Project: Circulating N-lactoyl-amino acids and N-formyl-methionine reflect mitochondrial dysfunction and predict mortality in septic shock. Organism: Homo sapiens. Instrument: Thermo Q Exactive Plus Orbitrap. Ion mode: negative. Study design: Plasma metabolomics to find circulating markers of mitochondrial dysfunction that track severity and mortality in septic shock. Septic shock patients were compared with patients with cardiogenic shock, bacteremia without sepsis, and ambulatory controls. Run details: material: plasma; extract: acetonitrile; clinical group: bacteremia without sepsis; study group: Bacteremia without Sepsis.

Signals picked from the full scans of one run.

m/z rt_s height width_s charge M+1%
270.798 193 3.9e5 12 - -
266.804 193 3.6e5 11 - -
170.997 193 2.8e5 11 - -
284.775 193 2.5e5 11 - -
71.014 193 2.2e5 18 - -
328.757 193 1.9e5 9 - -
286.772 193 1.9e5 11 - -
212.839 193 1.8e5 12 - -
371.105 193 1.7e5 13 - -
281.020 193 1.7e5 8 - -
281.023 193 1.6e5 7 - -
169.834 193 1.5e5 14 - -
182.046 193 1.4e5 9 - -
231.028 193 1.3e5 12 - -
112.047 193 1.3e5 7 - -
293.998 193 1.2e5 11 - -
301.051 193 1.2e5 11 - -
226.816 193 1.2e5 11 - -
344.730 193 1.1e5 9 - -
342.734 193 1.1e5 9 - -
291.075 193 1.0e5 9 - -
346.150 193 1.0e5 7 - -
194.906 193 9.8e4 12 - -
330.754 193 9.2e4 9 - -
161.842 193 9.1e4 14 - -
384.718 193 8.9e4 9 - -
134.061 193 8.5e4 9 - -
454.188 193 8.4e4 14 - -
186.077 193 7.5e4 13 - -
277.033 193 6.8e4 11 - -
262.060 193 6.6e4 11 - -
214.837 193 6.2e4 8 - -
388.713 193 6.1e4 7 - -
244.059 193 6.0e4 6 - -
460.648 193 5.9e4 9 - -
192.088 193 5.8e4 11 - -
400.692 193 5.5e4 9 - -
246.044 193 5.3e4 11 - -
402.689 193 5.2e4 11 - -
277.096 193 5.2e4 12 - -
82.030 193 5.0e4 10 - -
470.182 193 4.9e4 12 - -
581.240 193 4.8e4 13 - -
303.049 193 4.8e4 9 - -
191.011 193 4.5e4 14 - -
122.036 193 4.4e4 14 - -
211.931 193 4.3e4 11 - -
157.051 193 3.6e4 31 - -
176.039 194 7.9e5 13 - -
302.066 194 6.4e5 8 1 13
262.620 194 5.7e5 14 - -
190.054 194 5.1e5 13 - -
221.030 194 5.1e5 12 1 10
526.248 194 5.1e5 8 1 31
162.839 194 4.7e5 27 - -
193.062 194 4.2e5 12 1 12
98.967 194 3.8e5 11 - -
110.899 194 3.8e5 14 - -
257.078 194 3.1e5 9 1 13
336.160 194 2.8e5 11 - -
219.037 194 2.8e5 11 - -
343.995 194 2.8e5 13 - -
239.093 194 2.7e5 13 1 16
166.835 194 2.7e5 14 - -
326.759 194 2.1e5 9 - -
350.034 194 2.0e5 9 - -
161.009 194 2.0e5 18 - -
158.939 194 1.7e5 14 - -
261.088 194 1.6e5 7 - -
132.900 194 1.6e5 15 - -
383.013 194 1.4e5 7 - -
249.088 194 1.4e5 12 - -
217.027 194 1.3e5 9 - -
166.984 194 1.3e5 15 - -
639.307 194 1.3e5 7 - -
239.040 194 1.3e5 7 - -
477.104 194 1.2e5 12 - -
324.762 194 1.1e5 9 - -
398.105 194 1.1e5 13 - -
300.068 194 1.1e5 13 - -
258.992 194 1.0e5 14 - -
214.028 194 1.0e5 9 - -
329.152 194 9.7e4 12 - -
171.043 194 9.2e4 9 - -
443.257 194 8.8e4 17 - -
219.024 194 8.1e4 7 - -
200.986 194 7.5e4 14 - -
386.716 194 7.4e4 9 - -
112.896 194 6.7e4 9 - -
273.057 194 6.7e4 12 - -
148.034 194 6.4e4 7 - -
240.028 194 6.2e4 11 - -
255.135 194 6.2e4 13 - -
296.617 194 6.1e4 9 - -
186.002 194 6.1e4 7 - -
433.236 194 6.0e4 11 - -
297.064 194 5.9e4 5 - -
125.900 194 5.8e4 15 - -
385.010 194 5.7e4 6 - -
199.098 194 5.6e4 6 - -
293.073 194 5.5e4 7 - -
135.971 194 5.5e4 70 - -
257.043 194 5.3e4 9 - -
458.651 194 5.3e4 11 - -
335.152 194 5.2e4 13 - -
153.031 194 5.1e4 12 - -
233.025 194 4.3e4 8 - -
128.030 194 4.1e4 26 - -
252.979 194 4.1e4 8 - -
400.102 194 3.9e4 11 - -
94.030 194 3.8e4 6 - -
233.155 194 3.1e4 53 - -
162.842 195 7.1e5 15 - -
160.842 195 5.1e5 27 - -
220.971 195 4.1e5 15 - -
188.093 195 3.2e5 15 - -
265.061 195 3.1e5 12 - -
275.036 195 1.7e5 11 - -
292.071 195 1.6e5 9 - -
123.902 195 1.5e5 28 - -
149.025 195 1.4e5 8 - -
215.033 195 1.2e5 13 - -
272.795 195 1.1e5 11 - -
342.078 195 7.6e4 12 - -
279.099 195 7.5e4 12 - -
197.032 195 7.1e4 7 - -
291.084 195 7.1e4 8 - -
211.061 195 6.6e4 11 - -
159.845 195 6.3e4 17 - -
267.109 195 6.2e4 8 - -
444.674 195 6.0e4 9 - -
182.028 195 5.5e4 13 - -
340.737 195 5.5e4 9 - -
309.102 195 5.4e4 11 - -
327.067 195 4.9e4 11 - -
222.077 195 4.5e4 14 - -
245.026 195 4.3e4 6 - -
273.038 195 3.9e4 7 - -
469.141 195 3.5e4 11 - -
208.935 197 7.9e5 14 - -
164.840 197 5.9e5 15 - -
312.909 197 2.6e5 14 - -
260.044 197 2.4e5 9 - -
245.061 197 2.4e5 7 - -
113.049 197 2.4e5 9 - -
276.978 197 2.1e5 12 - -
222.968 197 1.8e5 14 - -
172.098 197 1.5e5 28 - -
168.832 197 1.2e5 14 - -
175.001 197 1.2e5 8 - -
163.040 197 1.0e5 12 - -
278.975 197 8.9e4 11 - -
250.982 197 8.3e4 12 - -
197.046 197 7.2e4 9 - -
184.005 197 6.8e4 9 - -
243.028 197 6.6e4 11 - -
446.109 197 6.6e4 12 - -
311.912 197 6.4e4 13 - -
241.031 197 6.2e4 12 - -
294.068 197 6.0e4 7 - -
173.968 197 5.3e4 9 - -
132.954 197 5.3e4 27 - -
221.970 197 4.6e4 12 - -
514.302 197 4.4e4 9 - -
151.022 197 4.4e4 5 - -
158.847 197 3.8e4 22 - -
300.968 197 3.6e4 16 - -
277.119 197 3.5e4 12 - -
330.919 198 5.2e5 17 1 28
528.264 198 4.5e5 12 1 30
173.057 198 1.4e5 14 - -
329.923 198 1.3e5 12 - -
350.175 198 1.2e5 11 2 52
135.045 198 1.0e5 13 - -
314.905 198 9.9e4 21 - -
277.090 198 9.3e4 10 - -
220.061 198 7.2e4 10 - -
201.035 198 7.1e4 8 - -
262.041 198 7.0e4 8 - -
202.032 198 7.0e4 7 - -
275.982 198 5.7e4 9 - -
280.938 198 5.3e4 17 - -
265.070 198 5.1e4 7 - -
313.120 198 4.0e4 17 - -
279.086 198 3.2e4 8 - -
107.025 198 3.1e4 7 - -
142.015 198 2.9e4 5 - -
164.058 199 7.3e5 8 1 8
252.942 199 4.3e5 31 - -
199.038 199 2.2e5 8 - -
200.035 199 1.9e5 10 - -
253.942 199 8.5e4 29 - -
211.031 199 5.0e4 7 - -
165.031 199 3.1e4 7 - -
254.939 200 1.7e5 29 - -
209.034 200 1.6e5 8 - -
211.049 200 8.5e4 10 - -
171.052 200 6.7e4 8 - -
313.909 200 5.3e4 17 - -
207.029 200 4.8e4 8 - -
236.928 200 3.8e4 27 - -
264.130 201 1.8e5 16 2 20
346.093 201 1.3e5 10 1 16
276.932 201 1.1e5 26 - -
367.055 201 6.1e4 9 - -
214.997 201 5.2e4 19 - -
250.945 201 3.5e4 22 - -
258.921 203 2.6e5 28 - -
82.954 203 1.3e5 5 - -
310.116 203 1.1e5 10 - -
257.925 203 5.7e4 37 - -
259.921 203 4.3e4 25 - -
286.912 203 3.8e4 22 - -
244.096 204 3.2e5 10 1 11
385.028 204 4.0e4 7 - -
185.022 205 3.7e5 14 1 7
245.078 205 2.8e5 10 1 10
253.019 205 7.2e4 16 - -
305.099 205 4.0e4 9 - -
282.052 205 3.3e4 7 - -
232.925 206 4.4e4 25 - -
157.037 208 8.3e5 10 1 6
211.002 208 6.3e4 10 - -
193.013 208 5.5e4 10 - -
97.005 208 4.1e4 10 - -
337.168 209 1.4e5 10 - -
137.036 209 1.3e5 11 - -
293.055 209 1.3e5 9 - -
114.031 209 8.5e4 9 - -
295.052 209 4.0e4 9 - -
257.078 210 1.0e5 9 - -
217.062 211 7.4e4 11 - -
301.121 211 7.3e4 6 - -
300.113 211 5.0e4 11 - -
619.289 213 4.3e5 6 1 36
151.040 213 3.1e5 31 1 10
411.108 213 1.7e5 10 1 19
363.165 213 1.5e5 9 2 48
107.050 213 1.3e5 26 - -
621.306 213 6.8e4 5 - -
599.321 213 5.8e4 6 - -
215.015 214 2.5e5 9 - -
217.012 214 8.1e4 10 - -
332.077 214 6.3e4 11 - -
597.306 214 4.5e4 8 - -
595.289 215 2.0e5 5 1 29
278.055 215 4.4e4 8 - -
180.053 216 2.1e5 9 - -
199.954 216 1.0e5 28 1 16
204.030 216 7.4e4 7 - -
138.988 216 4.1e4 21 - -
693.335 216 3.8e4 15 - -
156.067 218 1.9e5 35 - -
293.066 218 9.6e4 9 - -
352.155 218 6.9e4 5 - -
446.109 218 5.1e4 9 - -
295.063 218 3.3e4 5 - -
526.248 219 7.3e5 6 1 34
77.016 219 3.4e5 10 - -
243.135 219 1.9e5 6 - -
356.176 219 1.1e5 7 2 30
325.093 219 7.9e4 7 - -
301.983 219 4.6e4 12 - -
280.993 219 4.6e4 6 - -
282.991 219 3.8e4 6 - -
837.007 219 3.6e4 20 3 129
128.035 220 7.4e5 7 - -
139.985 220 2.3e5 10 - -
197.958 220 1.9e5 36 - -
197.068 220 1.7e5 11 - -
264.626 220 1.5e5 6 - -
232.976 220 1.2e5 5 - -
313.093 220 9.6e4 7 - -
261.631 220 7.3e4 5 - -
159.103 220 7.1e4 18 - -
200.951 220 6.7e4 26 - -
153.019 220 6.5e4 4 - -
242.961 220 4.7e4 21 - -
302.928 220 3.7e4 16 - -
839.337 220 3.6e4 25 - -
267.035 220 3.1e4 11 - -
462.989 220 3.0e4 20 - -
198.954 221 8.8e5 28 - -
195.976 221 2.9e5 21 - -
611.380 221 2.7e5 6 1 37
74.940 221 2.3e5 24 - -
167.035 221 1.5e5 10 - -
125.946 221 1.4e5 20 - -
252.088 221 1.2e5 6 - -
365.181 221 8.8e4 7 - -
133.061 221 6.2e4 12 - -
695.333 221 5.8e4 10 - -
134.013 221 5.5e4 6 - -
498.990 221 5.5e4 11 - -
694.667 221 5.4e4 10 - -
356.983 221 4.4e4 12 - -
364.173 221 4.4e4 7 - -
218.941 221 4.1e4 21 - -
140.976 223 5.5e5 25 - -
142.973 223 5.4e5 25 - -
87.973 223 4.0e5 30 - -
264.102 223 3.6e5 5 - -
89.970 223 2.9e5 22 - -
127.051 223 2.8e5 5 - -
193.979 223 2.3e5 21 - -
197.973 223 1.5e5 20 - -
123.949 223 1.3e5 24 - -
838.006 223 1.2e5 8 1 39
429.241 223 1.0e5 5 - -
124.040 223 1.0e5 10 - -
288.779 223 9.5e4 15 - -
836.009 223 8.6e4 14 - -
302.114 223 8.6e4 6 - -
350.071 223 8.2e4 10 - -
126.056 223 8.0e4 10 - -
165.023 223 7.9e4 12 - -
291.210 223 7.8e4 10 - -
303.980 223 7.4e4 5 - -
329.483 223 6.6e4 17 - -
138.020 223 6.1e4 13 - -
280.236 223 5.8e4 18 - -
91.967 223 5.4e4 19 - -
836.674 223 5.2e4 13 - -
248.980 223 4.6e4 11 - -
319.241 223 4.6e4 9 - -
499.656 223 4.2e4 19 - -
138.056 223 3.9e4 13 - -
327.486 223 3.3e4 19 - -
946.008 223 3.2e4 14 - -
220.938 223 2.9e4 16 - -
166.018 224 8.5e5 7 1 6
112.999 224 7.5e5 11 1 9
112.986 224 6.9e5 11 - -
131.035 224 6.4e5 11 1 6
337.168 224 5.9e5 5 2 41
343.067 224 5.8e5 7 - -
145.051 224 4.6e5 8 - -
336.160 224 4.0e5 7 2 41
105.019 224 3.8e5 12 - -
173.082 224 3.7e5 10 - -
159.066 224 3.3e5 10 - -
187.098 224 3.2e5 10 - -
108.030 224 2.8e5 10 - -
178.051 224 1.6e5 11 - -
167.066 224 1.4e5 20 - -
196.029 224 1.3e5 7 - -
283.083 224 1.3e5 6 - -
121.033 224 1.2e5 7 - -
128.010 224 1.2e5 10 - -
123.048 224 1.1e5 15 - -
201.113 224 9.2e4 10 - -
108.920 224 8.9e4 33 - -
106.923 224 8.4e4 24 - -
99.926 224 7.6e4 28 - -
498.325 224 5.5e4 14 - -
328.484 224 4.9e4 20 - -
146.046 224 4.7e4 7 - -
695.999 224 4.6e4 10 - -
127.943 224 4.6e4 17 - -
355.984 224 4.6e4 7 - -
132.030 224 3.7e4 10 - -
88.004 225 8.9e5 12 - -
182.028 225 8.3e5 5 - -
158.082 225 6.2e5 7 1 8
147.066 225 5.0e5 5 - -
119.045 225 4.1e5 13 - -
252.063 225 3.9e5 4 - -
241.119 225 3.8e5 7 - -
126.031 225 2.7e5 13 - -
222.077 225 2.7e5 5 - -
130.051 225 2.6e5 16 - -
132.055 225 2.4e5 5 - -
94.981 225 2.2e5 6 - -
127.015 225 2.1e5 19 - -
112.015 225 2.0e5 19 - -
79.957 225 1.9e5 6 - -
217.035 225 1.8e5 5 - -
123.056 225 1.7e5 4 - -
161.082 225 1.6e5 5 - -
157.062 225 1.5e5 10 - -
202.029 225 1.5e5 5 - -
224.057 225 1.2e5 4 - -
114.056 225 1.2e5 16 - -
269.212 225 1.2e5 21 - -
172.062 225 1.1e5 11 - -
240.984 225 1.1e5 5 - -
121.044 225 1.0e5 7 - -
156.030 225 1.0e5 11 - -
157.051 225 9.1e4 18 - -
120.049 225 9.0e4 15 - -
143.035 225 8.8e4 16 - -
185.082 225 7.5e4 21 - -
273.008 225 7.2e4 6 - -
140.035 225 6.4e4 7 - -
143.046 225 6.2e4 10 - -
136.863 225 5.9e4 40 - -
330.481 225 5.4e4 21 - -
126.020 225 4.9e4 13 - -
136.040 225 4.7e4 22 - -
138.031 225 4.1e4 11 - -
